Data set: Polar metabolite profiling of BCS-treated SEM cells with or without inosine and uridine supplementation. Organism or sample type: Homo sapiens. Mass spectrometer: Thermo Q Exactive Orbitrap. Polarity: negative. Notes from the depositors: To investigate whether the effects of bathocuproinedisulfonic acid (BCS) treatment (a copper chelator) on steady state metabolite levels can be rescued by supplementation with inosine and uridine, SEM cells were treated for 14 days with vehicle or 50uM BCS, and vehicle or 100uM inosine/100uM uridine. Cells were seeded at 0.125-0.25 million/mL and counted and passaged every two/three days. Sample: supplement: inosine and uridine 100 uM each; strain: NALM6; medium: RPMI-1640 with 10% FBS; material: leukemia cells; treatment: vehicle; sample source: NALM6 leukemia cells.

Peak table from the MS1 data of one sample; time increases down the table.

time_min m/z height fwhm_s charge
7.03 124.989 3.2e5 22 -
7.03 103.032 2.8e5 14 -
7.03 365.012 2.5e5 14 -
7.03 371.029 2.4e5 9 -
7.03 351.002 2.0e5 25 -
7.03 245.971 1.9e5 25 -
7.03 156.003 1.9e5 27 -
7.03 100.008 1.4e5 21 -
7.05 135.037 1.7e6 16 -
7.05 135.027 1.4e6 8 -
7.05 135.072 7.7e5 13 -
7.05 134.988 5.5e5 9 -
7.05 329.073 4.9e5 13 -
7.05 103.007 4.7e5 14 -
7.05 179.057 3.4e5 20 -
7.05 354.068 3.3e5 13 -
7.05 271.067 3.1e5 9 -
7.05 153.032 2.9e5 49 -
7.05 348.055 2.0e5 14 -
7.05 103.031 1.8e5 9 -
7.07 446.990 6.5e5 14 -
7.07 373.062 5.2e5 14 -
7.07 459.044 5.0e5 13 -
7.07 103.008 4.9e5 16 -
7.07 325.058 4.6e5 6 -
7.07 86.025 3.6e5 57 -
7.07 376.050 3.3e5 23 -
7.07 247.027 3.2e5 20 -
7.07 273.073 3.2e5 16 -
7.07 203.038 3.1e5 17 -
7.07 135.016 2.3e5 14 -
7.07 102.976 2.2e5 20 -
7.09 155.000 1.7e6 32 -
7.09 291.053 1.2e6 25 -
7.09 325.184 1.1e6 70 -
7.09 515.034 7.7e5 13 1
7.09 163.035 6.7e5 24 -
7.09 356.055 5.5e5 20 -
7.09 418.995 4.2e5 18 -
7.09 290.056 3.7e5 13 -
